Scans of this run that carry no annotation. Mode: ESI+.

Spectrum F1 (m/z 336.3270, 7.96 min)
main peaks (10-100%): 55.0551, 57.0707, 67.0550, 69.0706, 81.0705, 83.0862, 93.0704, 95.0861, 97.1018, 107.0861, 109.1016, 121.1016, 123.1172, 135.1170

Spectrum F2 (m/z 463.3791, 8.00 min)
main peaks (10-100%): 57.0707, 69.0706, 71.0862, 81.0705, 83.0862, 85.1019, 95.0861, 97.1015, 137.0599, 139.0755, 151.0758, 177.0913, 179.0708, 445.3691

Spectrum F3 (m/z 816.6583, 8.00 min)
main peaks (10-100%): 60.0454, 81.0708, 280.2648, 298.2756
other peaks (0-10%): 67.0552, 69.0708, 72.0454, 85.0293, 95.0864, 102.0560, 109.1021, 121.1022, 250.2540, 262.2544

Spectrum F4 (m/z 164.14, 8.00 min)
main peaks (10-100%): 72.9381, 113.9645, 131.9750
other peaks (0-10%): 64.0257, 89.9407, 90.9486, 99.9488, 107.0864, 115.9438, 122.0721, 135.1049

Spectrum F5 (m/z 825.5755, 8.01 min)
main peaks (10-100%): 201.1494, 425.2538, 569.3688, 625.4294, 681.4596, 825.5740
other peaks (0-10%): 95.0867, 109.1022, 257.2130, 369.2278, 570.3760, 626.4304, 653.4307, 682.4627

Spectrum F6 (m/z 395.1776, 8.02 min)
main peaks (10-100%): 98.0978, 182.1559, 311.1204
other peaks (0-10%): 57.0712, 69.0712, 81.0712, 83.0868, 95.0869, 99.1010, 107.0869, 109.1026, 133.1028, 145.1027, 312.1227

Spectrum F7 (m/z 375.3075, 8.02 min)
main peaks (10-100%): 57.0712, 69.0712, 83.0869, 157.1027, 195.1189, 209.1346, 223.1502, 235.1504, 249.1662, 250.1736, 251.1814, 375.3083
other peaks (0-10%): 197.1345, 211.1503

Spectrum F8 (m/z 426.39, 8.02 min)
main peaks (10-100%): 69.0712, 81.0712, 83.0868, 93.0712, 95.0869, 107.0869, 109.1026, 121.1026, 123.1183, 133.1026, 135.1183, 147.1184, 149.1341, 161.1341

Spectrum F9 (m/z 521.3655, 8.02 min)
main peaks (10-100%): 461.3438, 462.3471
other peaks (0-10%): 81.0711, 95.0869, 479.3551, 502.3694, 521.3640

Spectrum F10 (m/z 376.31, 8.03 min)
main peaks (10-100%): 57.0713, 69.0713, 83.0870, 157.1030, 195.1190, 209.1347, 223.1507, 235.1505, 249.1665, 250.1732, 251.1808, 376.3122
other peaks (0-10%): 211.1505, 252.1855

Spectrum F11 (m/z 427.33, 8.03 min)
main peaks (10-100%): 57.0713, 69.0713, 81.0713, 83.0870, 95.0871, 107.0871, 109.1027, 121.1028, 123.1183, 135.1184
other peaks (0-10%): 93.0711, 105.0712, 119.0873, 149.1345

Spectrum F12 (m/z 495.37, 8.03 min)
main peaks (10-100%): 67.0554, 69.0711, 71.0868, 81.0712, 89.0612, 93.0712, 95.0870, 107.0870, 109.1024, 121.1025, 133.0873, 135.1182, 205.9906, 259.1696

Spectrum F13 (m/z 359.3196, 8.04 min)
main peaks (10-100%): 55.0555, 57.0712, 67.0556, 69.0712, 71.0869, 81.0712, 83.0868, 85.1025, 95.0869, 97.1025, 109.1026, 123.1180
other peaks (0-10%): 57.0348, 111.1185

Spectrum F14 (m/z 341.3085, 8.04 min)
main peaks (10-100%): 55.0555, 57.0348, 57.0712, 67.0555, 69.0712, 71.0869, 81.0712, 83.0869, 85.1025, 95.0869, 97.1026, 109.1025
other peaks (0-10%): 123.1181, 341.3098

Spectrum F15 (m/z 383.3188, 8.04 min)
main peaks (10-100%): 57.0713, 67.0556, 71.0869, 81.0713, 85.1026, 95.0870, 109.1027, 127.1132
other peaks (0-10%): 55.0556, 58.0746, 69.0712, 83.0870, 137.1341, 155.1447

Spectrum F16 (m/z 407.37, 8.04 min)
main peaks (10-100%): 57.0713, 69.0713, 81.0713, 83.0870, 95.0871, 107.0871, 109.1027, 119.0871, 121.1027, 123.1184, 135.1185, 161.1343, 187.1504, 407.3736

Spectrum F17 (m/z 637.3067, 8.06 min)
main peaks (10-100%): 473.2340, 559.2714, 560.2745, 587.2654
other peaks (0-10%): 422.2460, 459.2148, 485.2344, 499.2127, 503.2446, 515.2444, 531.2307, 549.2869, 588.2687, 619.2924

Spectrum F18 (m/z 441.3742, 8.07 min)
main peaks (10-100%): 69.0711, 81.0712, 93.0711, 95.0868, 107.0868, 109.1024, 119.0868, 121.1024, 123.1180, 135.1179, 147.1182, 149.1338, 161.1336, 163.1495

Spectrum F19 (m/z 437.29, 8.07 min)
main peaks (10-100%): 57.0711, 67.0554, 69.0710, 71.0867, 81.0710, 85.1023, 89.0610, 95.0868, 109.1025, 127.1130, 155.1441, 243.1605, 271.1912, 355.2858

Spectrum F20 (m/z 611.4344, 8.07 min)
main peaks (10-100%): 57.0710, 67.0555, 69.0710, 79.0556, 81.0711, 93.0710, 95.0866, 107.0865, 109.1026, 121.1024, 317.2114, 611.4342
other peaks (0-10%): 283.2662, 311.2965

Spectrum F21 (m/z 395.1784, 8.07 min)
main peaks (10-100%): 98.0976, 182.1554, 311.1197
other peaks (0-10%): 57.0710, 69.0710, 81.0710, 83.0865, 95.0867, 99.1008, 109.1022, 159.1183, 294.0909, 312.1225, 395.1781

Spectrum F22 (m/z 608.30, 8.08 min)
main peaks (10-100%): 460.2278, 461.2355, 547.2751, 548.2780, 608.2999
other peaks (0-10%): 447.2194, 459.2224, 462.2417, 473.2374, 474.2426, 505.2217, 549.2798, 575.2733, 576.2737

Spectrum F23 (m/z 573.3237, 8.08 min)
main peaks (10-100%): 275.1636, 321.1481, 573.3219
other peaks (0-10%): 67.0552, 69.0709, 81.0710, 93.0709, 95.0865, 107.0864, 109.1022, 119.0863, 121.1019, 322.1512, 499.2855

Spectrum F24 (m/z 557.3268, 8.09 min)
main peaks (10-100%): 321.1479, 499.2843, 500.2890, 557.3268
other peaks (0-10%): 64.0263, 64.0301, 81.0707, 89.0605, 259.1680, 322.1513, 443.2593

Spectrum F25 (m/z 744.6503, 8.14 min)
main peaks (10-100%): 57.0707, 60.0452, 69.0706, 74.0607, 81.0705, 95.0861, 107.0860, 109.1017, 133.1015, 280.2639, 298.2746, 708.6291, 709.6326
other peaks (0-10%): 119.0859

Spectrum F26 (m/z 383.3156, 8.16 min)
main peaks (10-100%): 57.0707, 67.0550, 71.0863, 81.0705, 83.0862, 85.1018, 95.0861, 109.1016, 127.1122
other peaks (0-10%): 55.0550, 64.0222, 69.0706, 97.1017, 123.1171

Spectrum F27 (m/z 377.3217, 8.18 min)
main peaks (10-100%): 57.0707, 69.0706, 81.0705, 83.0862, 157.1014, 159.1171, 377.3214
other peaks (0-10%): 95.0861, 107.0860, 109.1016, 149.0237, 149.1326, 251.1795, 252.1873

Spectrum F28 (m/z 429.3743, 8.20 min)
main peaks (10-100%): 69.0706, 81.0706, 83.0863, 95.0861, 107.0861, 109.1017, 121.1016, 123.1172, 135.1172, 149.1329, 163.1484, 165.0914, 311.2950
other peaks (0-10%): 191.1797

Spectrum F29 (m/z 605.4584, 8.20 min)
main peaks (10-100%): 81.0706, 95.0861, 97.0654, 107.0858, 109.1017, 121.1016, 133.1015, 135.1173, 145.1015, 147.1172, 159.1172, 173.1329, 199.1480, 215.1796

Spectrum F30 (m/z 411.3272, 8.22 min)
main peaks (10-100%): 57.0707, 69.0706, 81.0705, 83.0862, 93.0706, 95.0860, 107.0861, 109.1017, 121.1014, 133.1013, 135.1173, 147.1171, 411.3239
other peaks (0-10%): 55.0550

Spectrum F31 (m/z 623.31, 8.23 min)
main peaks (10-100%): 461.2296, 462.2361, 534.2555, 562.2899, 563.2927, 623.3134
other peaks (0-10%): 434.2437, 460.2215, 463.2402, 474.2380, 535.2590, 561.2885, 594.2762, 595.2794

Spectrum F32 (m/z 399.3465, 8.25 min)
main peaks (10-100%): 57.0706, 69.0706, 81.0703, 83.0860, 93.0701, 95.0857, 97.1015, 107.0858, 109.1014, 121.1014, 135.1171, 147.1168, 296.2946, 311.2942

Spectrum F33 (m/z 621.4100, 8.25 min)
main peaks (10-100%): 460.2240, 461.2332, 533.2513, 561.2861, 562.2896, 621.4128
other peaks (0-10%): 447.2160, 459.2147, 473.2330, 487.2485, 505.2207, 534.2537, 575.2676, 593.2724

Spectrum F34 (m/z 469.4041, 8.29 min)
main peaks (10-100%): 69.0705, 81.0703, 95.0858, 107.0857, 109.1014, 121.1012, 123.1169, 135.1168, 147.1166, 149.1323, 161.1324, 163.1480, 191.1793, 203.1797

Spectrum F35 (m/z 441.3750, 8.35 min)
main peaks (10-100%): 81.0707, 95.0863, 107.0863, 109.1019, 119.0862, 121.1018, 123.1175, 135.1174, 137.1331, 149.0967, 149.1330, 163.1487, 203.1803, 441.3763

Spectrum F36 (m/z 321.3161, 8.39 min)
main peaks (10-100%): 55.0551, 57.0707, 67.0550, 69.0706, 71.0863, 81.0706, 83.0862, 95.0861, 97.1018, 109.1017, 111.1173, 121.1016, 123.1173, 135.1172

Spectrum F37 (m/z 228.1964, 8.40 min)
main peaks (10-100%): 55.0551, 67.0550, 69.0707, 81.0706, 83.0862, 93.0705, 95.0861, 97.1018, 109.1017, 119.0863, 133.1015, 175.1487
other peaks (0-10%): 107.0861, 123.1171

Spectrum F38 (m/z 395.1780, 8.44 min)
main peaks (10-100%): 98.0974, 182.1551, 311.1191
other peaks (0-10%): 57.0709, 63.9158, 69.0710, 81.0709, 83.0865, 89.0605, 95.0865, 99.1007, 109.1017, 147.1178, 312.1217

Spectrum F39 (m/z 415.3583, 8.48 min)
main peaks (10-100%): 57.0707, 69.0706, 71.0863, 81.0706, 83.0862, 95.0862, 97.1017, 107.0861, 109.1016, 147.1172, 159.1171, 175.1122, 397.3468, 415.3570

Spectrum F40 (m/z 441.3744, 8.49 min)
main peaks (10-100%): 69.0707, 81.0706, 93.0706, 95.0862, 107.0860, 109.1017, 121.1018, 123.1173, 135.1172, 137.1325, 149.1328, 163.1484, 175.1483, 441.3685

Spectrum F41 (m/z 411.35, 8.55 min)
main peaks (10-100%): 55.0554, 57.0710, 67.0555, 69.0710, 71.0867, 81.0710, 83.0867, 85.1023, 95.0867, 109.1023, 123.1178
other peaks (0-10%): 64.0185, 64.0223, 97.1023

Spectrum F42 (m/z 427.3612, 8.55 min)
main peaks (10-100%): 55.0554, 57.0711, 69.0711, 81.0711, 83.0867, 97.1024
other peaks (0-10%): 71.0867, 84.0900, 95.0867, 107.0869, 109.1024, 135.1178, 409.3492, 427.3567

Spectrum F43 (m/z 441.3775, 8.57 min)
main peaks (10-100%): 81.0712, 93.0711, 95.0868, 107.0869, 109.1025, 121.1025, 123.1181, 135.1181, 149.1339, 205.1972
other peaks (0-10%): 69.0711, 83.0869, 122.1059, 147.1181

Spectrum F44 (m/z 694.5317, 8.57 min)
main peaks (10-100%): 81.0712, 94.0665, 119.0869, 248.2399, 260.2398
other peaks (0-10%): 91.0555, 93.0714, 95.0869, 105.0712, 108.0821, 131.0868, 133.1024, 261.2435, 278.2503

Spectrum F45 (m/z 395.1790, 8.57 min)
main peaks (10-100%): 98.0972, 182.1547, 311.1184
other peaks (0-10%): 57.0708, 63.9408, 69.0709, 81.0707, 89.0604, 95.0862, 99.1007, 109.1021, 294.0902, 312.1200, 395.1770

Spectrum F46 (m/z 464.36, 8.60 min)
main peaks (10-100%): 258.1595, 259.1656, 260.1703, 464.3594
other peaks (0-10%): 57.0707, 69.0704, 81.0705, 95.0856, 109.1014, 121.0625, 132.0549, 149.0942, 159.0783, 160.0858

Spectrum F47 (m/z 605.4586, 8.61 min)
main peaks (10-100%): 95.0860, 97.0653, 107.0861, 109.1014, 133.1013, 145.1013, 147.1170, 159.1169, 171.1169, 173.1326, 197.1329, 199.1485, 213.1636, 215.1796

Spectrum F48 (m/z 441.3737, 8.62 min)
main peaks (10-100%): 81.0704, 95.0860, 107.0858, 109.1016, 121.1014, 135.1169, 149.1326, 205.1952
other peaks (0-10%): 69.0707, 83.0860, 93.0703, 122.1047, 123.1168, 163.1480

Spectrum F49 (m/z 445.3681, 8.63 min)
main peaks (10-100%): 57.0706, 69.0705, 71.0862, 81.0705, 83.0861, 85.1018, 95.0860, 97.1016, 109.1015, 137.0598, 151.0756, 165.0912, 189.1272, 417.3735

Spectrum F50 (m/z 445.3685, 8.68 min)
main peaks (10-100%): 55.0551, 57.0707, 69.0707, 71.0863, 81.0706, 83.0862, 95.0862, 97.1019, 107.0859, 109.1017, 111.1173, 137.0602, 139.0757, 165.0914

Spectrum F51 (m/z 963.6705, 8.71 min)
main peaks (10-100%): 433.3082, 434.3113, 493.3293
other peaks (0-10%): 127.1121, 539.3199

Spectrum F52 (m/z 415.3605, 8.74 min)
main peaks (10-100%): 57.0710, 71.0867, 151.0765, 177.0923, 191.1081
other peaks (0-10%): 69.0710, 81.0710, 83.0867, 85.1023, 95.0866, 109.1022, 135.0815, 149.0971, 205.1238

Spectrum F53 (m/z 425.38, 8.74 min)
main peaks (10-100%): 55.0554, 57.0710, 69.0710, 81.0710, 83.0866, 95.0866, 97.1022, 107.0866, 109.1022, 121.1023, 123.1179, 135.1178, 137.1335, 191.1807

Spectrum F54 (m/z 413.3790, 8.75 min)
main peaks (10-100%): 81.0705, 95.0861, 109.1016, 121.1016, 123.1171, 135.1171, 137.1327, 149.1327, 163.1483, 175.1485, 177.1640, 189.1641, 217.1954, 395.3681

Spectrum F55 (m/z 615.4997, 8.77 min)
main peaks (10-100%): 67.0549, 69.0705, 81.0704, 83.0861, 89.0603, 93.0703, 95.0859, 105.0702, 107.0858, 109.1015, 119.0859, 121.1014, 133.1011, 135.1169

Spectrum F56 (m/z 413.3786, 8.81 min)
main peaks (10-100%): 81.0704, 95.0860, 109.1015, 121.1014, 123.1170, 135.1170, 137.1326, 149.1325, 163.1481, 175.1481, 177.1640, 217.1954, 231.2107, 395.3671

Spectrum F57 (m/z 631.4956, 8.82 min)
main peaks (10-100%): 67.0549, 69.0706, 71.0862, 79.0548, 81.0704, 93.0703, 95.0860, 99.0809, 107.0859, 109.1015, 121.1015, 135.1171, 161.1325, 179.1431

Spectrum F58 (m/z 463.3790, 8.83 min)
main peaks (10-100%): 57.0706, 69.0705, 71.0862, 81.0705, 83.0861, 85.1018, 95.0859, 97.1016, 137.0598, 139.0754, 165.0546, 177.0911, 179.0702, 445.3682

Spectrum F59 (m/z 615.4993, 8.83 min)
main peaks (10-100%): 67.0549, 69.0705, 79.0547, 81.0704, 83.0860, 89.0602, 93.0703, 95.0860, 107.0859, 109.1016, 119.0857, 121.1013, 133.1013, 135.1168

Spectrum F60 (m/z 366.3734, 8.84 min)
main peaks (10-100%): 55.0549, 57.0706, 69.0705, 71.0862, 81.0704, 83.0861, 85.1017, 95.0860, 97.1015, 100.0760, 109.1015, 111.1171, 121.1014, 135.1170

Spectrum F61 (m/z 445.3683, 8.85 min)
main peaks (10-100%): 57.0706, 69.0705, 71.0861, 81.0704, 83.0859, 95.0859, 97.1015, 137.0596, 139.0753, 151.0753, 165.0546, 177.0909, 179.0701, 403.3571

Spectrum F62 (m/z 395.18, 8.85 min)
main peaks (10-100%): 98.0968, 182.1539, 311.1170
other peaks (0-10%): 57.0705, 69.0705, 81.0703, 83.0860, 95.0859, 99.1001, 109.1015, 145.1012, 147.1166, 159.1166, 312.1197

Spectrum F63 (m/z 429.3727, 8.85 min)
main peaks (10-100%): 57.0706, 69.0705, 71.0861, 81.0703, 83.0860, 85.1016, 95.0858, 109.1014, 149.0961, 163.1118, 165.0909, 177.0915, 191.1067, 205.1217

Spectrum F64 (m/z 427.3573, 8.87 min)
main peaks (10-100%): 57.0706, 69.0705, 71.0862, 81.0704, 83.0861, 85.1017, 95.0860, 97.1016, 109.1015, 111.1171, 121.0652, 121.1014, 135.1171, 173.0963

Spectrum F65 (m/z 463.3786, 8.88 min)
main peaks (10-100%): 57.0706, 69.0704, 71.0861, 83.0860, 97.1015, 137.0597, 139.0753, 151.0752, 153.0546, 165.0547, 177.0910, 179.0705, 403.3561, 445.3674

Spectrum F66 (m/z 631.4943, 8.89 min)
main peaks (10-100%): 67.0548, 69.0704, 79.0547, 81.0703, 93.0703, 95.0495, 95.0859, 107.0857, 109.1014, 121.1012, 133.1011, 151.1116, 161.1322, 277.2159

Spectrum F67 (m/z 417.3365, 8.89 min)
main peaks (10-100%): 57.0706, 69.0705, 71.0861, 85.1017, 137.0597, 151.0753, 153.0546, 179.0703, 193.0860
other peaks (0-10%): 81.0703, 83.0860, 95.0858, 97.1015, 175.0756

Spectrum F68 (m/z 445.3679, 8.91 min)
main peaks (10-100%): 57.0706, 69.0704, 71.0861, 81.0703, 83.0859, 93.0702, 95.0858, 97.1015, 107.0859, 109.1013, 111.1170, 139.0752, 165.0546, 165.0908

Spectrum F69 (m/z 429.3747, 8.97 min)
main peaks (10-100%): 57.0708, 69.0708, 71.0864, 81.0707, 83.0864, 85.1020, 95.0862, 97.1019, 149.0967, 163.1124, 165.0916, 177.0919, 191.1075, 205.1234

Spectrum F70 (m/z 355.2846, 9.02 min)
main peaks (10-100%): 57.0707, 67.0549, 71.0862, 81.0705, 85.1018, 95.0860, 127.1120
other peaks (0-10%): 64.0121, 69.0706, 83.0862, 109.1015, 137.1333, 155.1432, 355.2847

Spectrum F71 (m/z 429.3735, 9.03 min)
main peaks (10-100%): 57.0706, 71.0862, 149.0962, 163.1118, 165.0912, 177.0912, 191.1069, 205.1225
other peaks (0-10%): 81.0705, 83.0861, 85.1017, 95.0861, 109.1017, 166.0942

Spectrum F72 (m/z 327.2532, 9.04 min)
main peaks (10-100%): 57.0706, 109.1014, 127.1118
other peaks (0-10%): 58.0740, 67.0548, 89.0603

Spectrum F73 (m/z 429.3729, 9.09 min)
main peaks (10-100%): 57.0706, 71.0861, 149.0961, 163.1116, 165.0910, 177.0910, 191.1065, 205.1222
other peaks (0-10%): 81.0704, 85.1017, 95.0859, 164.0831, 166.0944, 175.1117

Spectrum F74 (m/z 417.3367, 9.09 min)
main peaks (10-100%): 57.0706, 69.0705, 71.0861, 85.1016, 137.0597, 151.0754, 153.0546, 179.0701, 193.0859
other peaks (0-10%): 81.0703, 83.0860, 95.0859, 97.1016, 175.0754

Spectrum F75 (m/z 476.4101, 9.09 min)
main peaks (10-100%): 57.0706, 69.0705, 71.0861, 81.0704, 83.0861, 85.1017, 95.0860, 97.1015, 109.1017, 151.0755, 167.0703, 189.0916, 193.0865, 207.1015

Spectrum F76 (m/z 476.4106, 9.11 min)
main peaks (10-100%): 57.0706, 71.0863, 81.0707, 85.0654, 85.1018, 95.0860, 109.1015, 151.0756, 165.0544, 165.0908, 167.0704, 168.0737, 193.0860, 207.1023

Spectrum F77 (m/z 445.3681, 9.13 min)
main peaks (10-100%): 55.0550, 57.0706, 69.0705, 71.0862, 81.0704, 83.0861, 95.0859, 97.1016, 107.0861, 109.1015, 111.1171, 123.1170, 139.0754, 165.0912

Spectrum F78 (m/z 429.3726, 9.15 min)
main peaks (10-100%): 57.0706, 71.0861, 149.0960, 163.1116, 165.0909, 177.0908, 191.1064, 205.1223
other peaks (0-10%): 81.0703, 85.1016, 95.0859, 166.0943, 175.1115, 219.1379

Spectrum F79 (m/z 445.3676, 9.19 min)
main peaks (10-100%): 55.0549, 57.0706, 69.0704, 71.0862, 81.0703, 83.0860, 95.0858, 97.1016, 109.1014, 111.1171, 139.0752, 151.0752, 165.0912, 197.0444

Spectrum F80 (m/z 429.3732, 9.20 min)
main peaks (10-100%): 57.0706, 71.0861, 149.0961, 163.1117, 165.0910, 177.0911, 191.1065, 205.1223
other peaks (0-10%): 69.0705, 81.0704, 85.1016, 95.0860, 166.0945, 175.1116

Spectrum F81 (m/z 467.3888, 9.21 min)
main peaks (10-100%): 69.0706, 81.0705, 95.0860, 107.0859, 109.1015, 119.0857, 121.1014, 123.1170, 133.1013, 135.1170, 147.1169, 161.1325, 189.1639, 191.1795

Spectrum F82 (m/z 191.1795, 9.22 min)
main peaks (10-100%): 69.0705, 81.0704, 83.0861, 93.0703, 95.0859, 107.0858, 109.1015, 121.1014, 135.1169, 149.1325, 191.1794
other peaks (0-10%): 97.1015, 123.1169, 149.0821

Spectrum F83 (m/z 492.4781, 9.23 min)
main peaks (10-100%): 81.0703, 95.0861, 109.1013, 121.1013, 123.1172, 135.1171, 137.1326, 149.1325, 163.1482, 177.1638, 191.1793, 219.2109, 411.4004
other peaks (0-10%): 69.0703

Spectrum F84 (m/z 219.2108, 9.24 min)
main peaks (10-100%): 67.0549, 69.0705, 81.0704, 83.0860, 93.0703, 95.0859, 107.0858, 109.1015, 121.1013, 123.1170, 135.1168, 149.1325, 163.1481, 219.2107

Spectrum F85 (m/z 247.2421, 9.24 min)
main peaks (10-100%): 67.0549, 69.0705, 81.0704, 95.0859, 107.0858, 109.1014, 121.1013, 123.1170, 135.1169, 137.1325, 149.1324, 163.1481, 177.1637, 247.2419

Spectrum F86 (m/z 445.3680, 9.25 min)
main peaks (10-100%): 55.0550, 57.0707, 69.0706, 71.0862, 81.0705, 83.0861, 93.0705, 95.0861, 97.1017, 107.0862, 109.1016, 111.1174, 139.0756, 165.0912

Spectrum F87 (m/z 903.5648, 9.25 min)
main peaks (10-100%): 465.2296, 466.2362, 493.2619, 503.2453, 504.2493, 521.2561, 537.2509, 538.2578, 539.2619, 547.2354, 565.2456, 566.2493, 607.2555
other peaks (0-10%): 581.2763

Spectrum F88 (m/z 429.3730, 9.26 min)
main peaks (10-100%): 57.0707, 71.0862, 163.1119, 165.0912, 177.0913, 191.1068, 205.1225
other peaks (0-10%): 69.0706, 85.1017, 95.0860, 149.0963, 164.0833, 166.0945, 175.1120

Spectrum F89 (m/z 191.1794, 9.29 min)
main peaks (10-100%): 69.0704, 83.0859, 93.0702, 95.0859, 107.0858, 109.1014, 121.1013, 135.1168, 149.1324, 191.1793
other peaks (0-10%): 55.0549, 81.0703, 97.1016, 149.0818

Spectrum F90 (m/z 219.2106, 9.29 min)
main peaks (10-100%): 64.0493, 67.0547, 69.0703, 81.0702, 93.0702, 95.0858, 107.0857, 109.1013, 121.1013, 123.1168, 135.1166, 149.1321, 163.1479, 219.2099

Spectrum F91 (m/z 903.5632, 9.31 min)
main peaks (10-100%): 465.2293, 466.2372, 493.2622, 503.2451, 504.2494, 521.2558, 537.2506, 538.2577, 539.2615, 547.2344, 565.2455, 566.2484, 607.2549
other peaks (0-10%): 522.2595

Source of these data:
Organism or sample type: Euphorbiaceae
Instrument: Q-Exactive Plus
Preparation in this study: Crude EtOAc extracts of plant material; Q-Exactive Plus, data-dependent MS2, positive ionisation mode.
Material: plant crude extract
Extract: ethyl acetate
Setting: New Caledonia
Method: Q-Exactive Plus, ddMS2, positive mode
Study: New Caledonian Euphorbiaceae part1
Accession: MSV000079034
